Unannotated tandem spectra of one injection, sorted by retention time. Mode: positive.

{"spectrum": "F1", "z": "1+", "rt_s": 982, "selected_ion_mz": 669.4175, "moz": [237.1151, 251.2975, 284.1479, 460.6742, 479.2675, 538.9900, 544.5072, 545.5298, 609.3857, 611.4136, 613.3319, 645.0517, 651.4949, 652.5776], "i": [52, 41, 41, 64, 60, 103, 149, 107, 50, 999, 159, 77, 170, 97]}

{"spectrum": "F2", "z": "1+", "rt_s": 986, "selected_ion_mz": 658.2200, "moz": [163.0604, 237.0793, 238.0799, 239.0758, 311.0979, 312.0993, 313.0954], "i": [65, 999, 314, 436, 55, 23, 47]}

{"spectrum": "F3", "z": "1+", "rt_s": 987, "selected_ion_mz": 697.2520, "moz": [253.1310, 262.1427, 417.1990, 516.4232, 517.5102, 534.5222, 535.5418, 610.0356, 637.8145, 638.4417, 641.3199, 651.1770, 679.7182, 680.5452], "i": [104, 114, 78, 388, 418, 139, 145, 77, 64, 999, 158, 61, 104, 123]}

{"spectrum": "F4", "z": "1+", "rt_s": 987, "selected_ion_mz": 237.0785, "moz": [89.0719, 104.0520, 164.0372, 177.1358, 179.1065, 181.0913, 193.0128, 197.9814, 201.1191, 207.0605, 217.0849, 219.2317, 221.0930, 222.9846], "i": [38, 999, 60, 95, 151, 55, 121, 45, 74, 88, 96, 549, 43, 68]}

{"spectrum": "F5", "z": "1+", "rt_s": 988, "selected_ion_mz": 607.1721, "moz": [149.0450, 163.0606, 181.0712, 207.0324, 221.0846, 225.0431, 237.0796, 281.0514, 299.0620, 311.0983, 341.0179, 355.0703, 359.0289, 385.1177], "i": [173, 999, 183, 67, 102, 166, 557, 307, 192, 235, 60, 43, 46, 47]}

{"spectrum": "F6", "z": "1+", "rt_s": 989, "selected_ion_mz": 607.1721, "moz": [133.0199, 148.9592, 163.0234, 180.9494, 207.0318, 223.1632, 237.0533, 237.7534, 281.0423, 311.1068, 355.1003, 385.0801, 429.0304], "i": [75, 56, 888, 61, 33, 29, 999, 27, 55, 868, 34, 854, 34]}

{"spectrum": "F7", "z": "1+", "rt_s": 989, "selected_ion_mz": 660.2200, "moz": [163.0603, 165.0569, 237.0794, 238.0799, 239.0759, 240.0771, 241.0723, 311.0993, 312.0978, 313.0952, 314.0956, 315.0940], "i": [76, 43, 860, 521, 999, 224, 116, 29, 22, 66, 24, 20]}

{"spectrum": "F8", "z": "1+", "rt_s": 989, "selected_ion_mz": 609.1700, "moz": [149.0448, 163.0604, 164.0597, 165.0570, 181.0711, 225.0429, 237.0792, 238.0800, 239.0760, 281.0508, 283.0481, 299.0624, 311.0977, 313.0957], "i": [216, 999, 112, 218, 189, 129, 463, 145, 170, 211, 130, 126, 109, 95]}

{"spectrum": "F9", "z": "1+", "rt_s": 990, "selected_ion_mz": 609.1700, "moz": [132.9943, 163.0051, 164.0329, 165.0112, 181.1639, 237.1026, 238.0829, 239.1165, 311.1098, 312.1645, 313.1326, 385.1107, 386.1136, 387.1198], "i": [68, 999, 195, 202, 57, 863, 290, 417, 541, 274, 550, 358, 268, 693]}

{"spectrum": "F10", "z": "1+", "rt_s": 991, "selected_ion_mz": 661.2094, "moz": [135.9275, 165.0569, 169.9514, 237.0792, 238.0795, 239.0756, 240.0770, 241.0726, 242.0736, 278.8730, 416.3441, 458.0049, 526.6139, 578.1780], "i": [37, 45, 38, 417, 329, 999, 323, 308, 56, 47, 38, 42, 41, 37]}

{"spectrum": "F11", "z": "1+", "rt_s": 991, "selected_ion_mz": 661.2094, "moz": [236.9631, 238.0201, 238.9887, 239.9836, 240.9702, 611.0538, 612.3105, 613.0859], "i": [29, 26, 73, 41, 39, 27, 150, 999]}

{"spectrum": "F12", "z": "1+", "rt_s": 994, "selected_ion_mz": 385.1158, "moz": [147.0656, 149.0448, 163.0605, 167.0556, 181.0711, 237.0790, 281.0512, 297.0460, 299.0618, 385.1179], "i": [64, 221, 999, 29, 188, 50, 468, 104, 310, 41]}

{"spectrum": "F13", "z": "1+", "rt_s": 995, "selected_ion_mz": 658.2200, "moz": [163.0604, 237.0794, 238.0799, 239.0758, 311.0981, 312.0978, 313.0958], "i": [66, 999, 297, 434, 53, 27, 45]}

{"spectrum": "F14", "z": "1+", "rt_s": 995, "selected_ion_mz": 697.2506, "moz": [197.1786, 370.1095, 423.3398, 475.0666, 516.4050, 517.4268, 518.5497, 535.4216, 579.0976, 611.3430, 638.5099, 639.4102, 651.0463, 679.4911], "i": [318, 359, 252, 379, 252, 627, 389, 304, 247, 594, 852, 301, 489, 999]}

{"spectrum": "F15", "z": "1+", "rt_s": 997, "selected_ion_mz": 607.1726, "moz": [147.0654, 149.0448, 163.0604, 181.0711, 207.0325, 221.0843, 225.0427, 237.0793, 281.0511, 297.0464, 299.0615, 311.0978, 341.0174, 355.0699], "i": [48, 193, 999, 181, 65, 106, 173, 587, 318, 41, 210, 224, 67, 46]}

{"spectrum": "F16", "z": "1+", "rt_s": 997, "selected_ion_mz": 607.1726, "moz": [132.9638, 148.9205, 162.9597, 180.9818, 206.9483, 222.9770, 236.9871, 280.9910, 311.0276, 355.0474, 383.9346, 385.0392, 428.9961], "i": [54, 71, 793, 67, 46, 29, 999, 51, 888, 50, 26, 794, 36]}

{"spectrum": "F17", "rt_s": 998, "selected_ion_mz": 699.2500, "moz": [281.1969, 355.1827, 356.0575, 371.3953, 374.0750, 518.5432, 524.2693, 535.5179, 578.1637, 605.5865, 625.4308, 639.5756, 655.5095, 681.3679], "i": [354, 770, 999, 146, 181, 118, 136, 124, 468, 143, 117, 595, 123, 418]}

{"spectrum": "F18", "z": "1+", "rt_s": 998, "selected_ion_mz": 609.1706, "moz": [149.0447, 163.0604, 164.0594, 165.0571, 181.0708, 225.0430, 237.0793, 238.0799, 239.0758, 281.0511, 283.0477, 299.0612, 301.0587, 311.0977], "i": [210, 999, 150, 191, 151, 111, 433, 86, 194, 155, 121, 118, 90, 112]}

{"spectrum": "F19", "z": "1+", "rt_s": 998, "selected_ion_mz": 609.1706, "moz": [132.9937, 162.9515, 164.1013, 164.9869, 181.0291, 237.0116, 238.0340, 239.0982, 311.0146, 312.0392, 313.0105, 385.0197, 385.9838, 387.1039], "i": [81, 999, 191, 235, 88, 893, 311, 540, 793, 350, 679, 443, 262, 806]}

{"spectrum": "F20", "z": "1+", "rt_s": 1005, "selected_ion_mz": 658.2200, "moz": [163.0603, 237.0794, 238.0799, 239.0759, 311.0977, 313.0949], "i": [54, 999, 284, 415, 51, 48]}

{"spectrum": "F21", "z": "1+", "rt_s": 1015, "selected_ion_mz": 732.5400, "moz": [183.9779, 184.9523, 185.9751, 591.4982], "i": [999, 272, 118, 59]}

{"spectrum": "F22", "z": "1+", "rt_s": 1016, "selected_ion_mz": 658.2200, "moz": [163.0604, 237.0793, 238.0799, 239.0759, 311.0981, 312.0988, 313.0952], "i": [61, 999, 295, 404, 47, 24, 36]}

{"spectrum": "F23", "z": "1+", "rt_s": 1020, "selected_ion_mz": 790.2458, "moz": [149.0446, 184.0731, 223.0637, 225.0424, 237.0791, 266.9988, 281.0507, 285.0094, 299.0613, 341.0172, 355.0694, 359.0281, 415.0357, 429.0885], "i": [154, 162, 122, 83, 640, 154, 380, 249, 245, 422, 999, 311, 109, 129]}

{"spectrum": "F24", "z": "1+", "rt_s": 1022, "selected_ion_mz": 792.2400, "moz": [281.0104, 357.0421, 371.0662, 428.9550, 430.0503, 431.0523, 447.0400, 503.0141, 504.1235, 505.0770, 521.0987, 742.4238, 743.1093, 757.1899], "i": [167, 189, 156, 261, 192, 436, 158, 375, 427, 769, 162, 310, 999, 504]}

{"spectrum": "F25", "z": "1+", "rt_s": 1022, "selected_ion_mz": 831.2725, "moz": [184.1516, 185.0640, 280.9732, 355.1276, 359.0166, 489.0951, 507.3230, 548.7100, 578.4778, 711.1116, 726.2996, 727.1422, 741.0876, 798.5402], "i": [999, 167, 132, 408, 121, 276, 102, 157, 103, 364, 131, 509, 393, 106]}

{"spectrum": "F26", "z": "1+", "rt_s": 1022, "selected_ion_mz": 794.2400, "moz": [184.0733, 185.0770, 237.0794, 238.0789, 239.0758, 281.0509, 283.0490, 343.0135, 355.0695, 356.0699, 357.0681, 358.0677, 359.0598, 361.0264], "i": [999, 137, 117, 61, 74, 68, 70, 101, 91, 94, 221, 57, 49, 67]}

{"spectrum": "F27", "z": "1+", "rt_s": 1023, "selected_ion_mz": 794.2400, "moz": [184.0557, 280.9522, 357.0671, 430.0255, 430.9955, 432.0069, 503.9993, 505.0265, 506.0001, 506.9688, 735.3687, 744.4060, 745.0643, 759.0385], "i": [166, 123, 128, 131, 267, 146, 212, 518, 340, 483, 161, 271, 999, 517]}

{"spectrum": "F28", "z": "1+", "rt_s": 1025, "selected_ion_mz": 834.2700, "moz": [184.2353, 371.0526, 372.1307, 489.0393, 676.6021, 712.1226, 713.1090, 728.8813, 743.0535, 749.5806, 775.4685, 790.6906, 797.5417, 817.7118], "i": [595, 275, 348, 246, 498, 509, 871, 999, 601, 407, 478, 337, 359, 293]}

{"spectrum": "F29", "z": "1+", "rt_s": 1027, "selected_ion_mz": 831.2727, "moz": [184.0103, 184.9046, 250.2099, 251.2756, 488.4812, 489.4949, 490.4332, 506.5704, 507.4396, 647.4522, 711.4910, 757.3116, 771.3655, 772.5253], "i": [999, 208, 152, 78, 144, 124, 108, 152, 204, 73, 264, 72, 320, 787]}

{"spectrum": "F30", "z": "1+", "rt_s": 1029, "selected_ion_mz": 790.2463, "moz": [149.0446, 184.0732, 207.0314, 223.0633, 225.0427, 237.0792, 266.9989, 281.0513, 285.0093, 299.0612, 341.0177, 355.0698, 359.0279, 429.0872], "i": [153, 343, 45, 140, 92, 749, 142, 463, 294, 279, 465, 999, 277, 146]}

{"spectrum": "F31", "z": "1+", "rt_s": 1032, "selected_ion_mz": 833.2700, "moz": [184.1207, 355.0554, 489.1574, 490.0664, 563.1195, 564.1073, 579.2149, 580.1315, 635.3016, 636.0692, 712.0443, 728.0646, 773.4933, 815.8335], "i": [152, 191, 129, 112, 341, 193, 335, 616, 474, 999, 201, 284, 625, 96]}

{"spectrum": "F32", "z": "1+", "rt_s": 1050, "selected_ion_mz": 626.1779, "moz": [149.0448, 163.0605, 221.0844, 237.0795, 239.0950, 266.9990, 281.0512, 285.0096, 299.0618, 355.0700, 371.0652, 400.9846, 415.0370, 489.0560], "i": [47, 38, 141, 153, 46, 37, 121, 63, 79, 999, 30, 65, 69, 31]}

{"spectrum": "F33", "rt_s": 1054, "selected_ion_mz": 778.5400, "moz": [146.9818, 184.0734, 463.2224, 573.4878, 595.4698, 719.4617, 778.5361], "i": [525, 25, 29, 275, 999, 631, 382]}

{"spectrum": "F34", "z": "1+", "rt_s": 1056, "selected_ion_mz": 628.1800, "moz": [149.0448, 221.0841, 222.0844, 223.0807, 237.0795, 239.0815, 281.0512, 283.0481, 299.0613, 355.0700, 356.0704, 357.0676, 402.9840, 417.0348], "i": [50, 165, 48, 59, 132, 67, 100, 71, 62, 622, 362, 999, 80, 88]}

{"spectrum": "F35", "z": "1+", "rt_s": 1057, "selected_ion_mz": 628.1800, "moz": [237.0630, 238.0590, 239.0584, 269.1848, 341.3188, 342.3661, 355.0707, 356.0655, 357.0649, 577.1469, 578.9417, 595.0538, 609.6988, 611.1017], "i": [575, 265, 312, 37, 480, 102, 527, 387, 999, 43, 858, 339, 30, 409]}

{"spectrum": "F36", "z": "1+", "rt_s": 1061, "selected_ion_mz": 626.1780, "moz": [149.0449, 163.0605, 221.0844, 237.0795, 239.0951, 266.9990, 281.0512, 285.0098, 299.0617, 355.0699, 371.0650, 400.9844, 415.0369, 489.0559], "i": [60, 60, 167, 227, 47, 40, 144, 72, 91, 999, 59, 86, 87, 36]}

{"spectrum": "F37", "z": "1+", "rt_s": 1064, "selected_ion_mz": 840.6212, "moz": [183.9543, 502.3140, 544.4262, 657.4786, 746.6884, 780.5346, 781.5640, 782.6030, 793.2453, 797.5729, 804.6107, 805.5349, 808.6234, 822.6428], "i": [84, 87, 118, 189, 89, 342, 999, 709, 89, 76, 127, 79, 298, 247]}

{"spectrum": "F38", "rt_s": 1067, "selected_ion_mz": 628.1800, "moz": [163.0605, 221.0844, 237.0793, 238.0801, 239.0768, 281.0512, 283.0489, 299.0623, 355.0699, 356.0702, 357.0674, 402.9825, 417.0346, 491.0533], "i": [78, 143, 222, 68, 83, 99, 77, 65, 616, 394, 999, 80, 99, 82]}

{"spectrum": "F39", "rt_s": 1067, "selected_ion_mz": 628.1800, "moz": [236.9856, 238.0220, 238.9897, 310.9980, 341.2965, 354.9809, 355.9666, 357.0017, 576.8917, 577.5881, 578.8975, 594.9492, 609.9400, 611.0003], "i": [659, 254, 381, 25, 26, 619, 391, 944, 32, 26, 999, 386, 49, 399]}

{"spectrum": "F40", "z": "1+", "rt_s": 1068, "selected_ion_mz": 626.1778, "moz": [149.0449, 163.0604, 221.0844, 237.0794, 239.0952, 266.9988, 281.0511, 285.0098, 299.0617, 355.0699, 371.0648, 400.9844, 415.0369, 489.0550], "i": [62, 68, 175, 219, 47, 38, 151, 63, 93, 999, 60, 91, 91, 39]}

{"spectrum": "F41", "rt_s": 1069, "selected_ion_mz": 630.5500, "moz": [237.0477, 238.0551, 239.0575, 271.2631, 345.2626, 346.2451, 356.0726, 357.0534, 358.0541, 359.0595, 580.2501, 581.0630, 597.1763, 612.9750], "i": [448, 252, 616, 196, 963, 265, 264, 885, 472, 596, 245, 999, 364, 624]}

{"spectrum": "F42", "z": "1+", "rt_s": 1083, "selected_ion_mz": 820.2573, "moz": [149.0448, 163.0603, 184.0732, 221.0842, 225.0423, 237.0792, 281.0513, 299.0615, 311.0976, 327.0935, 341.0170, 355.0691, 359.0283, 415.0361], "i": [88, 215, 999, 80, 58, 559, 121, 87, 137, 91, 97, 121, 74, 64]}

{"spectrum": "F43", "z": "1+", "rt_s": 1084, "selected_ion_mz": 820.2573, "moz": [183.9292, 236.9588, 280.9135, 354.9467, 429.0139, 502.9410, 724.8890, 760.4486, 761.3661, 770.0021, 771.0524], "i": [75, 57, 35, 26, 152, 363, 123, 96, 183, 64, 999]}

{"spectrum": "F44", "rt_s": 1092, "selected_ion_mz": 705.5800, "moz": [124.9997, 184.0731, 185.0767, 186.0775], "i": [23, 999, 271, 105]}

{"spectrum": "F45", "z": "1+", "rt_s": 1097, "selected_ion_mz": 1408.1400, "moz": [686.4930, 703.5231, 704.5089, 705.4977, 717.5595, 718.5220, 886.5406, 887.5535, 888.5438], "i": [34, 913, 999, 202, 32, 37, 505, 754, 183]}

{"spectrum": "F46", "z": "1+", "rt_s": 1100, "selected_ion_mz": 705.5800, "moz": [124.9995, 184.0731, 185.0767, 186.0774], "i": [36, 999, 260, 102]}

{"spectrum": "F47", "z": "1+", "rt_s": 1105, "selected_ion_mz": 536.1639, "moz": [147.0657, 149.0448, 167.0555, 221.0844, 223.0638, 239.0950, 281.0511, 299.0616, 326.9658, 341.0177, 344.9765, 359.0287, 415.0369, 503.1079], "i": [147, 462, 52, 132, 105, 37, 999, 652, 125, 161, 146, 107, 525, 35]}

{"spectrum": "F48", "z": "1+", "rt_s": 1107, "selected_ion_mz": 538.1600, "moz": [147.0655, 149.0448, 151.0416, 281.0511, 282.0514, 283.0484, 299.0614, 300.0619, 301.0590, 328.9629, 343.0151, 346.9739, 416.0358, 417.0347], "i": [271, 803, 220, 896, 418, 999, 587, 256, 702, 194, 197, 188, 158, 992]}

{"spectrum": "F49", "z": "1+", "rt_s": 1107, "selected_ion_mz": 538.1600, "moz": [280.9825, 282.0363, 283.0011, 298.9212, 300.9669, 504.2008, 505.0495, 520.2522, 521.0541], "i": [88, 49, 117, 28, 33, 41, 442, 76, 999]}

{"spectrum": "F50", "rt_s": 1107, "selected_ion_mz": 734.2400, "moz": [184.0015, 184.9766, 186.0185, 237.0182, 238.0310, 238.9725, 683.0522, 684.1910, 685.0805], "i": [806, 156, 23, 47, 30, 48, 29, 115, 999]}

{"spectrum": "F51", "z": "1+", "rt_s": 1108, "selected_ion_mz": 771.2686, "moz": [184.0385, 185.0988, 646.5850, 647.5732, 711.4102, 712.4377], "i": [999, 62, 29, 35, 263, 138]}

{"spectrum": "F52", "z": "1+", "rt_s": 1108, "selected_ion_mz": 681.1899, "moz": [149.0448, 163.0604, 181.0710, 207.0324, 221.0843, 223.0639, 225.0428, 237.0793, 239.0946, 281.0511, 285.0091, 299.0617, 311.0979, 355.0700], "i": [95, 287, 48, 23, 100, 24, 48, 999, 27, 114, 25, 84, 61, 69]}

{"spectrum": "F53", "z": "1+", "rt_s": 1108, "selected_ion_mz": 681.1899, "moz": [163.0089, 207.0070, 223.0227, 237.0322, 311.0764, 355.0013, 385.0254, 429.0390, 459.0971], "i": [133, 65, 41, 999, 123, 29, 115, 30, 115]}

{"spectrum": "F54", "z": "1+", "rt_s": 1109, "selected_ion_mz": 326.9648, "moz": [95.0577, 111.0154, 126.0294, 127.1677, 133.1331, 179.0225, 195.1635, 227.0244, 239.0237, 251.1639, 308.2111, 309.2695, 310.7283], "i": [87, 116, 155, 303, 403, 183, 442, 108, 142, 267, 239, 999, 272]}

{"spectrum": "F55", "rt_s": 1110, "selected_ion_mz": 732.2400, "moz": [184.0732, 237.0793, 238.0801, 239.0758, 311.0979], "i": [999, 428, 121, 139, 21]}

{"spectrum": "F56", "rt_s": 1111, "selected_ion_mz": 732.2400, "moz": [184.0012, 237.0747, 239.0947, 682.3160, 683.1446], "i": [381, 88, 35, 127, 999]}

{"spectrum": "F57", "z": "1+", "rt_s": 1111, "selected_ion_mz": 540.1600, "moz": [147.0656, 149.0447, 151.0414, 281.0511, 282.0515, 283.0481, 284.0486, 285.0447, 299.0607, 301.0588, 302.0594, 303.0557, 417.0341, 419.0323], "i": [197, 597, 426, 289, 255, 999, 308, 370, 204, 654, 227, 236, 251, 648]}

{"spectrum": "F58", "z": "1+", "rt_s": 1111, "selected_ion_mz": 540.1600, "moz": [281.0792, 282.0693, 283.0653, 284.0715, 285.0442, 301.0314, 506.1827, 507.0620, 523.0487], "i": [35, 31, 117, 34, 51, 27, 37, 394, 999]}

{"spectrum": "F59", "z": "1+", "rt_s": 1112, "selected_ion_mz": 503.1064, "moz": [147.0656, 149.0448, 167.0555, 221.0844, 239.0952, 281.0511, 299.0617, 324.9853, 326.9660, 341.0177, 344.9764, 359.0287, 399.0047, 415.0367], "i": [321, 999, 120, 278, 77, 902, 595, 20, 308, 251, 374, 173, 28, 570]}

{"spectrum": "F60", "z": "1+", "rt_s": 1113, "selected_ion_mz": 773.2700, "moz": [184.0376, 185.0236, 388.2036, 450.3821, 518.0963, 525.3694, 549.7448, 620.3291, 646.3904, 648.6110, 713.3887, 714.1391, 738.6425, 755.7170], "i": [999, 110, 329, 60, 62, 84, 57, 55, 148, 80, 245, 50, 80, 91]}

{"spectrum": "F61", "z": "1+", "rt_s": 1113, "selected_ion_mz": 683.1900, "moz": [147.0669, 149.0449, 163.0604, 165.0569, 181.0703, 221.0845, 225.0425, 237.0793, 238.0796, 239.0758, 281.0513, 283.0482, 301.0587, 311.0995], "i": [47, 142, 393, 66, 67, 111, 51, 999, 298, 336, 135, 92, 42, 50]}

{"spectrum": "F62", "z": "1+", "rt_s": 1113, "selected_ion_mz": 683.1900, "moz": [163.0092, 207.0840, 237.0774, 238.0964, 239.1021, 311.1484, 312.1740, 313.2442, 385.1862, 387.2143, 460.2386, 461.1740, 542.5731, 640.4824], "i": [134, 43, 999, 316, 399, 114, 34, 73, 65, 66, 45, 117, 59, 79]}

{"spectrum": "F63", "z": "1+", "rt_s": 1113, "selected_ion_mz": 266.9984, "moz": [100.0340, 112.9798, 242.2464, 256.2042], "i": [999, 849, 870, 978]}

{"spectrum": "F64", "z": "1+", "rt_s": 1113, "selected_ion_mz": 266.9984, "moz": [125.0414, 127.0036, 128.9898, 163.0294, 176.0337, 193.0584, 203.1810, 206.9504, 209.0961, 210.0957, 211.2373, 217.0922, 225.0984, 249.1393], "i": [115, 153, 83, 147, 217, 325, 99, 107, 962, 391, 451, 175, 262, 999]}

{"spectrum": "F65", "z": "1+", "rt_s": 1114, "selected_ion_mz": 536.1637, "moz": [147.0656, 149.0449, 167.0555, 221.0844, 223.0638, 239.0953, 281.0512, 299.0618, 326.9659, 341.0177, 344.9765, 359.0289, 415.0370, 503.1078], "i": [169, 479, 56, 142, 111, 39, 999, 659, 128, 168, 144, 106, 552, 36]}

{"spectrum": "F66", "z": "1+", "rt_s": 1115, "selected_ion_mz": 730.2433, "moz": [183.9957, 237.0124, 681.0857], "i": [157, 160, 999]}

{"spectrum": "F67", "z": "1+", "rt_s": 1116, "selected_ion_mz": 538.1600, "moz": [147.0654, 149.0448, 151.0416, 221.0843, 281.0511, 282.0512, 283.0482, 299.0614, 300.0621, 301.0590, 328.9635, 343.0152, 346.9743, 417.0347], "i": [269, 724, 216, 147, 819, 358, 999, 545, 273, 657, 159, 219, 227, 949]}

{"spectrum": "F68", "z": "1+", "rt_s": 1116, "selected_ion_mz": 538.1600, "moz": [280.9652, 281.9493, 282.9778, 300.9393, 504.9616, 521.0002], "i": [75, 35, 107, 24, 407, 999]}

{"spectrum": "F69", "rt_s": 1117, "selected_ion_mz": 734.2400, "moz": [124.9996, 184.0731, 185.0768, 186.0776, 237.0791, 238.0793, 239.0759, 240.0773], "i": [20, 999, 193, 39, 121, 56, 82, 26]}

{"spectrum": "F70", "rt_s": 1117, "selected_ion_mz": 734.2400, "moz": [183.9962, 184.9684, 185.9259, 237.0386, 237.9740, 239.1049, 684.0652, 685.0989, 685.8113], "i": [871, 166, 30, 37, 46, 38, 110, 999, 30]}

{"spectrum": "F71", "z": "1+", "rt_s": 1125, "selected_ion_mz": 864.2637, "moz": [149.0448, 223.0641, 225.0435, 237.0795, 266.9997, 281.0511, 285.0097, 299.0624, 341.0178, 355.0700, 359.0288, 429.0861, 478.3328, 526.3309], "i": [113, 115, 75, 665, 141, 341, 274, 237, 399, 999, 325, 78, 45, 123]}

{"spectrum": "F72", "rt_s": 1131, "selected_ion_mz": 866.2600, "moz": [281.1536, 355.0545, 356.1399, 357.0904, 429.0447, 430.1528, 447.0624, 503.1473, 505.1390, 577.2214, 808.6279, 816.1759, 817.1889, 831.0763], "i": [168, 780, 277, 617, 132, 191, 191, 184, 386, 124, 285, 220, 999, 693]}

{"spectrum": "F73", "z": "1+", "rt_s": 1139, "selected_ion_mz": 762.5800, "moz": [124.9998, 184.0732, 185.0768, 186.0776, 187.0811], "i": [51, 999, 433, 470, 114]}

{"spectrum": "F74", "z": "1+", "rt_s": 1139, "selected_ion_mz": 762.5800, "moz": [184.0171, 185.0509, 186.0178, 187.0063, 188.0838], "i": [999, 611, 648, 124, 32]}

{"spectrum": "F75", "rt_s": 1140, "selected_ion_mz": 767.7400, "moz": [183.9782, 185.0019, 449.3140, 476.5236, 484.4375, 503.5416, 555.6410, 578.4150, 584.3745, 625.6334, 626.4353, 708.4791, 748.5450, 750.4909], "i": [999, 81, 89, 41, 106, 128, 41, 92, 68, 116, 152, 260, 156, 440]}

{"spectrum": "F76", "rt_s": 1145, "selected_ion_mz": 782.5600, "moz": [124.9998, 146.9818, 184.0732, 576.5065, 577.5106, 597.4862, 598.4886, 599.4924, 722.4810, 723.4848, 782.5614], "i": [20, 204, 999, 70, 41, 35, 190, 107, 110, 75, 67]}

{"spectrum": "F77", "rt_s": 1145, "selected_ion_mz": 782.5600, "moz": [183.9820, 597.4489, 598.4402, 599.4108, 721.6356, 722.4440, 723.3820], "i": [257, 32, 190, 66, 139, 999, 374]}

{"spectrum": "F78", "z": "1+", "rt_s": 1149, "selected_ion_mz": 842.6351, "moz": [183.9552, 502.3653, 659.5466, 782.4708, 783.4321, 784.5187, 807.0847, 810.6271, 824.6929], "i": [154, 29, 110, 42, 743, 999, 21, 25, 25]}

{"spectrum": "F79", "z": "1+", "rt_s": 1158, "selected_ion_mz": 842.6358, "moz": [143.8602, 146.9817, 157.0446, 184.0731, 270.9555, 496.4342, 630.0112, 637.5144, 659.5010, 710.8420, 783.4960, 807.5065], "i": [46, 371, 42, 626, 44, 49, 38, 140, 999, 41, 115, 51]}

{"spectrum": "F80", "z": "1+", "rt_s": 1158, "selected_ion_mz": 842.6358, "moz": [659.5851, 783.4476, 784.5593], "i": [161, 999, 563]}

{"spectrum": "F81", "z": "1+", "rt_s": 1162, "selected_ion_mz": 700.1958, "moz": [149.0449, 163.0605, 221.0844, 225.0428, 237.0794, 281.0511, 285.0093, 299.0618, 311.0978, 341.0176, 355.0700, 359.0285, 400.9846, 429.0884], "i": [115, 123, 169, 87, 999, 114, 57, 65, 57, 477, 456, 312, 69, 482]}

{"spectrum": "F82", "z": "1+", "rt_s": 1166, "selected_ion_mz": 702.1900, "moz": [207.1230, 237.0920, 238.0937, 239.0529, 311.1547, 313.1487, 355.2110, 357.0678, 429.1209, 430.0891, 431.1150, 653.0458, 669.1881, 685.1928], "i": [60, 999, 340, 436, 69, 73, 70, 66, 193, 148, 411, 211, 180, 123]}

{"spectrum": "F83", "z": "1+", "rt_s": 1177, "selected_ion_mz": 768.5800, "moz": [184.0513, 185.0190, 186.0540, 526.3502, 527.3549, 528.3400, 709.4980], "i": [999, 262, 63, 36, 83, 45, 110]}

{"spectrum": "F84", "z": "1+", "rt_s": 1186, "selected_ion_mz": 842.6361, "moz": [184.0691, 458.3705, 504.3912, 659.6201, 701.7222, 780.8832, 782.7006, 783.5086, 784.6035, 806.5928, 810.4623, 824.1539, 824.8394, 842.6468], "i": [82, 40, 53, 56, 70, 67, 239, 883, 999, 53, 90, 55, 52, 251]}

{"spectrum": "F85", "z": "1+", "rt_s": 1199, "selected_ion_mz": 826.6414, "moz": [184.0179, 462.4068, 464.4703, 491.4780, 603.6387, 681.5665, 765.3740, 767.5492, 768.6042, 780.6962, 790.5641, 791.7046, 794.7440, 808.7265], "i": [165, 113, 118, 65, 164, 65, 62, 999, 591, 62, 65, 68, 231, 129]}

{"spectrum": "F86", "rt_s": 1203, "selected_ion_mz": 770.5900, "moz": [183.9838, 184.9963, 185.9948], "i": [999, 294, 100]}

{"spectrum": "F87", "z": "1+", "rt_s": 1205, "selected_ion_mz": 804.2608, "moz": [237.0039, 311.0062, 532.9970, 754.1779, 755.0667], "i": [261, 31, 43, 115, 999]}

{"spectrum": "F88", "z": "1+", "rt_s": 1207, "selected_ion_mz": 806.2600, "moz": [237.0063, 238.0161, 239.0046, 747.3731, 756.1771, 757.0957], "i": [163, 51, 55, 57, 174, 999]}

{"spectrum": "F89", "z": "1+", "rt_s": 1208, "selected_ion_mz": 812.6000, "moz": [184.0147, 185.0112, 185.9677], "i": [999, 207, 41]}

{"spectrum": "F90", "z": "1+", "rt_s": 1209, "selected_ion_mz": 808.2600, "moz": [163.0606, 184.0730, 207.0684, 223.0645, 225.0610, 237.0792, 238.0797, 239.0757, 240.0765, 241.0719, 311.0976, 312.0989, 313.0956, 624.5045], "i": [43, 115, 27, 35, 25, 999, 486, 662, 122, 62, 48, 32, 55, 25]}

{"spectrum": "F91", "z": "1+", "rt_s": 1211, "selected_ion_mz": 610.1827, "moz": [147.0656, 149.0448, 221.0844, 239.0951, 266.9990, 281.0512, 285.0097, 299.0616, 344.9767, 355.0699, 400.9844, 415.0370, 418.9949, 489.0558], "i": [44, 145, 318, 95, 107, 208, 194, 133, 33, 999, 158, 109, 41, 28]}

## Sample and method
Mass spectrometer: LTQ Velos ETD
Method: LC-MS/MS lipidomics, positive mode
Run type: pooled QC
Dataset: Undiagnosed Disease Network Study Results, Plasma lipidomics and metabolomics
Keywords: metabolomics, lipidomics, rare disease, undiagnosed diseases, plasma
